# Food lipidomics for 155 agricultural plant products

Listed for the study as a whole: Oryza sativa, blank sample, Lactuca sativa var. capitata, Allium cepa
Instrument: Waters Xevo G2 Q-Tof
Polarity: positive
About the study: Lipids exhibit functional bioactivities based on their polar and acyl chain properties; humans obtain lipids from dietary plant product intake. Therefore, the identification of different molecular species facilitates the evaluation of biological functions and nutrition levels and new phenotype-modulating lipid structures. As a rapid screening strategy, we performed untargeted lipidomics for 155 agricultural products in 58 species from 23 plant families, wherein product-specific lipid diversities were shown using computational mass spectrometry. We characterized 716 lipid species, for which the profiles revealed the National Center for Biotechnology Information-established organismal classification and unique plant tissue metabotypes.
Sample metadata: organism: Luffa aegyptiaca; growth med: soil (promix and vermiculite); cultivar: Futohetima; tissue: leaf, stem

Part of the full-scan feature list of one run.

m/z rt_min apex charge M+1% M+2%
279.1585 12.13 5.6e2 - - -
690.5089 12.13 3.4e2 - - -
171.1470 12.14 6.0e2 - - -
871.5967 12.14 4.3e2 - - -
427.3799 12.15 4.8e2 - - -
156.1390 12.15 4.7e2 - - -
710.4783 12.15 3.1e2 - - -
153.1032 12.16 3.3e2 - - -
198.1588 12.16 3.1e2 - - -
139.1209 12.17 4.0e2 - - -
872.5481 12.17 3.8e2 - - -
139.1246 12.17 6.2e2 - - -
450.3562 12.17 5.8e2 - - -
251.1871 12.17 3.4e2 - - -
338.3357 12.17 3.2e2 - - -
149.9292 12.17 1.0e3 - - -
183.1463 12.17 8.0e2 - - -
151.1203 12.17 4.5e2 - - -
892.5274 12.18 4.3e2 - - -
893.5622 12.19 3.2e2 - - -
170.1238 12.19 7.6e2 - - -
167.0359 12.19 3.7e2 - - -
691.5220 12.19 3.3e2 - - -
893.5255 12.20 4.0e2 - - -
199.1683 12.20 3.2e2 - - -
871.5576 12.20 9.0e2 - - -
279.1568 12.20 3.6e2 - - -
183.1489 12.23 8.5e2 - - -
690.4988 12.23 5.0e2 - - -
188.9566 12.24 7.9e2 - - -
714.5034 12.24 5.0e2 - - -
780.5472 12.24 3.3e2 - - -
170.1292 12.24 1.3e3 - - -
118.0874 12.24 3.2e2 - - -
712.4859 12.25 4.4e2 - - -
207.1623 12.25 3.4e2 - - -
151.1223 12.25 7.8e2 - - -
871.5752 12.25 8.9e2 - - -
139.1212 12.25 4.7e2 - - -
190.9573 12.26 9.9e2 - - -
714.4918 12.26 3.1e2 - - -
689.4945 12.27 4.1e2 - - -
170.1305 12.28 1.4e3 - - -
118.0872 12.28 5.9e2 - - -
155.1143 12.28 5.1e2 - - -
129.1059 12.28 3.5e2 - - -
188.9603 12.28 7.8e2 - - -
129.0979 12.28 6.1e2 - - -
695.4632 12.28 5.1e2 - - -
756.5437 12.28 3.3e2 - - -
149.0238 12.29 1.0e3 - - -
872.5693 12.29 6.5e2 - - -
710.4761 12.29 5.6e2 - - -
147.9319 12.29 1.2e3 - - -
114.0922 12.29 7.8e2 - - -
170.1551 12.29 3.0e2 - - -
171.1496 12.30 5.1e2 - - -
893.5559 12.31 6.5e2 1 60 -
712.5133 12.31 4.4e2 - - -
128.1056 12.31 1.4e3 - - -
392.2876 12.31 5.4e2 - - -
690.4947 12.31 4.3e2 - - -
893.5205 12.31 4.2e2 - - -
427.3676 12.31 3.2e2 - - -
188.9559 12.32 9.4e2 - - -
183.1486 12.32 8.1e2 - - -
450.3532 12.32 6.1e2 - - -
129.1101 12.32 3.6e2 - - -
158.1543 12.32 4.9e2 - - -
156.1374 12.32 4.6e2 - - -
102.0919 12.32 4.0e2 - - -
710.4787 12.32 4.2e2 - - -
894.5303 12.32 3.9e2 - - -
207.1583 12.33 5.0e2 - - -
155.1179 12.33 5.2e2 - - -
147.9364 12.33 4.0e2 - - -
873.5820 12.34 3.8e2 - - -
756.5446 12.34 3.2e2 - - -
690.5238 12.35 4.2e2 - - -
714.5007 12.35 4.3e2 - - -
693.4486 12.35 3.6e2 - - -
536.4305 12.36 5.4e2 - - -
137.1086 12.36 3.7e2 - - -
199.1686 12.36 3.3e2 - - -
171.1368 12.36 3.1e2 - - -
156.1405 12.36 3.8e2 - - -
151.1208 12.37 7.3e2 - - -
428.3780 12.37 3.1e2 - - -
871.5604 12.38 8.4e2 - - -
188.9577 12.38 6.9e2 - - -
392.2933 12.38 4.9e2 - - -
690.5115 12.38 7.6e2 - - -
392.2818 12.38 4.0e2 - - -
712.4938 12.38 3.3e2 - - -
149.9318 12.39 1.1e3 - - -
279.1597 12.39 4.7e2 - - -
112.1111 12.39 4.0e2 - - -
873.5828 12.39 3.2e2 - - -
170.1206 12.40 7.4e2 - - -
450.3589 12.40 4.1e2 - - -
158.1588 12.40 3.7e2 - - -
338.3428 12.40 3.3e2 - - -
183.1483 12.41 1.1e3 - - -
893.5423 12.41 4.7e2 - - -
171.1469 12.41 9.4e2 - - -
151.1223 12.42 9.3e2 - - -
894.5440 12.42 4.1e2 - - -
688.4816 12.43 7.4e2 - - -
689.4913 12.43 5.6e2 - - -
142.1239 12.43 3.8e2 - - -
139.1197 12.43 4.1e2 - - -
131.0315 12.43 3.8e2 - - -
710.4789 12.43 3.4e2 - - -
450.3511 12.44 8.0e2 - - -
892.5387 12.44 3.6e2 - - -
536.4345 12.45 4.4e2 - - -
137.1068 12.45 3.4e2 - - -
695.4517 12.46 3.8e2 - - -
714.5038 12.46 3.6e2 - - -
170.1292 12.47 1.4e3 - - -
908.5164 12.47 5.5e2 - - -
156.1136 12.47 4.4e2 - - -
158.1500 12.47 4.3e2 - - -
671.4789 12.47 3.2e2 - - -
149.0243 12.48 8.0e2 - - -
171.1503 12.48 7.1e2 - - -
139.1277 12.49 5.1e2 - - -
207.1599 12.49 4.7e2 - - -
158.1554 12.49 6.4e2 - - -
301.2159 12.49 6.1e2 - - -
893.5358 12.49 4.6e2 - - -
112.1100 12.49 3.1e2 - - -
149.9332 12.50 9.2e2 - - -
872.5919 12.50 4.0e2 - - -
693.4464 12.50 3.9e2 - - -
716.5176 12.50 3.4e2 - - -
871.5667 12.50 7.0e2 - - -
151.1270 12.50 3.4e2 - - -
688.4949 12.50 7.1e2 - - -
155.1178 12.50 6.3e2 - - -
536.4442 12.50 6.0e2 - - -
188.9633 12.51 5.9e2 - - -
183.1423 12.51 5.3e2 - - -
712.4909 12.51 4.5e2 - - -
199.1727 12.51 4.4e2 - - -
895.5343 12.51 3.2e2 - - -
156.1344 12.52 3.1e2 - - -
149.0207 12.53 1.1e3 - - -
450.3307 12.53 8.3e2 - - -
872.5621 12.53 4.8e2 - - -
129.1037 12.53 4.1e2 - - -
688.4836 12.53 8.1e2 - - -
279.1619 12.53 7.4e2 - - -
695.4523 12.53 3.9e2 - - -
714.5014 12.53 3.3e2 - - -
780.5392 12.53 3.3e2 - - -
671.4566 12.54 3.7e2 - - -
710.4761 12.54 3.0e2 - - -
199.1301 12.54 5.9e2 - - -
392.2949 12.55 3.6e2 - - -
151.1229 12.55 4.7e2 - - -
125.1073 12.56 6.3e2 - - -
213.1805 12.56 3.1e2 - - -
896.5354 12.56 3.8e2 - - -
206.1486 12.56 6.0e2 - - -
217.1069 12.56 4.2e2 - - -
118.0885 12.57 3.8e2 - - -
780.5356 12.57 3.1e2 - - -
712.4900 12.57 4.0e2 - - -
427.3701 12.58 4.3e2 - - -
155.1240 12.58 3.4e2 - - -
116.1099 12.58 3.2e2 - - -
128.1075 12.58 1.1e3 - - -
139.1255 12.58 6.1e2 - - -
142.1240 12.58 5.3e2 - - -
125.1012 12.58 5.2e2 - - -
893.5317 12.59 3.3e2 - - -
167.0349 12.60 3.2e2 - - -
219.1719 12.60 3.3e2 - - -
102.0911 12.61 3.4e2 - - -
301.2187 12.61 3.4e2 - - -
871.5727 12.61 5.4e2 - - -
156.1034 12.61 3.6e2 - - -
715.4446 12.61 3.1e2 - - -
132.1010 12.61 3.1e2 - - -
188.9588 12.62 8.6e2 - - -
190.9576 12.62 8.2e2 - - -
689.4906 12.62 3.2e2 - - -
449.3470 12.62 5.2e2 - - -
710.4603 12.62 5.0e2 - - -
156.1365 12.62 3.5e2 - - -
171.1454 12.62 8.1e2 - - -
690.5205 12.62 4.2e2 - - -
690.5069 12.63 9.6e2 - - -
695.4539 12.64 3.8e2 - - -
693.4381 12.64 5.6e2 - - -
450.3530 12.64 3.3e2 - - -
151.1162 12.65 5.7e2 - - -
756.5328 12.65 3.6e2 - - -
427.3739 12.65 3.0e2 - - -
171.1496 12.65 6.0e2 - - -
436.3297 12.65 3.1e2 - - -
139.1227 12.65 4.7e2 - - -
392.2840 12.65 3.4e2 - - -
183.1465 12.67 7.9e2 - - -
712.4951 12.67 5.5e2 - - -
195.1167 12.67 4.6e2 - - -
129.0927 12.67 3.5e2 - - -
710.4780 12.67 5.0e2 - - -
716.5235 12.67 3.5e2 - - -
147.9314 12.68 1.1e3 - - -
111.0929 12.68 9.1e2 - - -
391.2862 12.68 9.1e2 - - -
198.1539 12.68 4.5e2 - - -
188.9570 12.69 8.9e2 - - -
183.1509 12.69 5.1e2 - - -
171.1423 12.69 4.1e2 - - -
128.1070 12.70 9.0e2 - - -
142.1213 12.70 5.5e2 - - -
714.5063 12.70 4.7e2 - - -
450.3584 12.71 3.1e2 - - -
190.9556 12.71 1.0e3 - - -
111.0895 12.72 8.7e2 - - -
391.2767 12.72 7.7e2 1 43 -
158.1519 12.72 3.1e2 - - -
112.1122 12.72 3.4e2 - - -
149.9299 12.73 1.0e3 - - -
118.0856 12.73 4.6e2 - - -
392.2879 12.73 3.6e2 - - -
183.1430 12.74 3.9e2 - - -
149.0233 12.74 5.5e2 - - -
129.1028 12.75 4.8e2 - - -
717.4494 12.75 3.1e2 - - -
156.1312 12.75 5.7e2 - - -
716.5133 12.75 4.1e2 - - -
137.1058 12.75 3.4e2 - - -
114.0889 12.76 6.5e2 - - -
693.4525 12.76 6.0e2 - - -
695.4736 12.76 3.6e2 - - -
714.5270 12.76 3.2e2 - - -
689.4919 12.77 9.4e2 - - -
151.1188 12.77 4.8e2 - - -
695.4594 12.77 4.5e2 - - -
690.5058 12.78 9.8e2 1 45 -
714.5002 12.78 4.6e2 1 38 -
142.1226 12.78 4.9e2 - - -
893.5292 12.78 4.1e2 - - -
718.5217 12.78 3.8e2 - - -
111.0871 12.78 6.9e2 - - -
527.8528 12.79 3.4e2 - - -
183.1472 12.79 5.9e2 - - -
139.1184 12.79 5.1e2 - - -
111.0922 12.80 5.7e2 - - -
391.2784 12.80 4.7e2 - - -
114.0918 12.80 6.3e2 - - -
171.1495 12.81 7.5e2 - - -
710.4824 12.81 7.3e2 - - -
155.1200 12.81 3.2e2 - - -
188.9594 12.82 6.6e2 - - -
169.1313 12.82 1.2e3 - - -
792.5614 12.82 4.3e2 - - -
714.5154 12.82 4.2e2 - - -
155.1130 12.82 3.5e2 - - -
129.1061 12.82 4.0e2 - - -
693.4393 12.82 3.4e2 - - -
391.2884 12.84 3.8e2 1 27 -
688.4920 12.85 1.4e3 - - -
142.1188 12.85 3.7e2 - - -
147.9275 12.85 9.7e2 - - -
155.1161 12.85 3.8e2 - - -
129.0684 12.85 3.3e2 - - -
139.1214 12.86 3.1e2 - - -
111.0936 12.87 5.2e2 - - -
671.4630 12.87 3.6e2 - - -
129.1010 12.87 3.4e2 - - -
691.5166 12.87 4.9e2 - - -
190.9539 12.88 7.7e2 - - -
792.5595 12.88 5.0e2 - - -
170.1526 12.88 4.4e2 - - -
111.0903 12.88 5.4e2 - - -
183.1451 12.88 5.1e2 - - -
128.1049 12.89 6.0e2 - - -
712.4945 12.89 6.4e2 1 52 -
710.4857 12.89 3.8e2 - - -
758.5901 12.89 3.7e2 - - -
188.9575 12.90 9.3e2 - - -
688.4823 12.90 9.0e2 - - -
714.5044 12.90 5.0e2 - - -
714.5175 12.91 5.0e2 - - -
118.0854 12.91 3.0e2 - - -
794.5757 12.91 3.7e2 - - -
147.9349 12.92 5.5e2 - - -
690.5135 12.92 5.6e2 - - -
170.1279 12.94 1.1e3 - - -
782.5734 12.94 3.5e2 - - -
171.1451 12.94 7.0e2 - - -
186.0466 12.94 3.5e2 - - -
689.4906 12.95 4.1e2 - - -
111.0857 12.95 3.1e2 - - -
688.4980 12.97 9.0e2 - - -
102.0877 12.97 5.2e2 - - -
710.4806 12.97 4.1e2 - - -
188.9525 12.98 4.1e2 - - -
258.1177 12.99 5.2e2 - - -
741.4967 12.99 3.3e2 - - -
219.0847 12.99 3.2e2 - - -
111.0883 13.00 3.8e2 - - -
690.5072 13.00 3.7e2 - - -
712.5056 13.00 4.2e2 - - -
169.1340 13.01 4.1e2 - - -
391.2928 13.02 3.7e2 - - -
188.9580 13.02 7.7e2 - - -
190.9526 13.02 6.8e2 - - -
171.1489 13.02 4.7e2 - - -
114.0938 13.05 3.5e2 - - -
114.0883 13.05 4.3e2 - - -
690.4976 13.07 4.9e2 - - -
183.1456 13.07 3.4e2 - - -
194.1099 13.08 3.3e2 - - -
190.9604 13.09 5.7e2 - - -
688.4844 13.10 4.9e2 1 41 -
690.5199 13.10 3.4e2 - - -
792.5654 13.10 1.6e3 - - -
207.1587 13.10 4.6e2 - - -
146.9764 13.10 3.5e2 - - -
756.5498 13.10 3.3e2 - - -
793.5590 13.10 6.0e2 - - -
688.5110 13.11 3.2e2 - - -
169.1358 13.11 3.9e2 - - -
147.9318 13.12 1.1e3 - - -
171.1535 13.13 3.2e2 - - -
714.5070 13.14 5.2e2 - - -
147.9290 13.14 7.2e2 - - -
118.0875 13.14 3.2e2 - - -
690.4971 13.15 3.4e2 - - -
169.1380 13.15 3.4e2 - - -
688.4909 13.16 3.6e2 - - -
170.1292 13.17 9.5e2 - - -
169.1318 13.18 3.1e2 - - -
190.9558 13.19 7.0e2 - - -
171.1473 13.20 7.8e2 - - -
689.4891 13.20 3.6e2 - - -
129.1023 13.20 3.4e2 - - -
792.5618 13.21 4.7e2 - - -
688.5081 13.21 3.4e2 - - -
190.9588 13.22 5.6e2 - - -
146.9791 13.23 7.4e2 - - -
103.9571 13.23 3.9e2 - - -
114.0918 13.23 3.4e2 - - -
170.1291 13.24 7.6e2 - - -
155.1041 13.24 3.0e2 - - -
188.9616 13.24 5.1e2 - - -
170.1228 13.24 3.2e2 - - -
128.1064 13.25 4.4e2 - - -
190.9535 13.26 8.3e2 - - -
103.9579 13.27 4.1e2 - - -
171.1550 13.28 4.2e2 - - -
146.9801 13.28 1.2e3 - - -
190.9613 13.29 4.5e2 - - -
128.1086 13.30 4.3e2 - - -
149.9270 13.30 8.7e2 - - -
171.1453 13.34 6.1e2 - - -
149.0220 13.34 3.5e2 - - -
111.0907 13.35 3.7e2 - - -
103.9550 13.36 3.6e2 - - -
149.9308 13.38 1.1e3 - - -
118.0861 13.38 3.0e2 - - -
114.0909 13.39 4.3e2 - - -
196.9948 13.40 3.8e2 - - -
190.9592 13.40 7.5e2 - - -
170.1295 13.40 4.1e2 - - -
207.1551 13.43 3.7e2 - - -
155.9743 13.43 3.6e2 - - -
171.1487 13.45 6.6e2 - - -
128.1066 13.46 4.3e2 - - -
111.0896 13.48 4.9e2 - - -
129.1024 13.48 4.3e2 - - -
103.9555 13.51 6.1e2 - - -
139.1243 13.52 3.3e2 - - -
169.1324 13.52 3.9e2 - - -
147.9312 13.54 9.8e2 - - -
171.1521 13.54 5.7e2 - - -
129.1056 13.55 3.1e2 - - -
207.1598 13.55 3.2e2 - - -
190.9552 13.56 6.7e2 - - -
128.1079 13.59 5.2e2 - - -
111.0930 13.62 3.1e2 - - -
188.9565 13.63 7.9e2 - - -
170.1316 13.64 5.6e2 - - -
149.9338 13.64 8.4e2 - - -
103.9562 13.65 3.9e2 - - -
211.0971 13.65 3.5e2 - - -
197.0018 13.67 4.0e2 - - -
103.9529 13.69 3.9e2 - - -
170.1282 13.70 7.2e2 - - -
251.1831 13.70 4.1e2 - - -
149.9309 13.71 9.0e2 - - -
146.9789 13.71 9.9e2 - - -
155.9740 13.71 3.5e2 - - -
129.1030 13.72 3.3e2 - - -
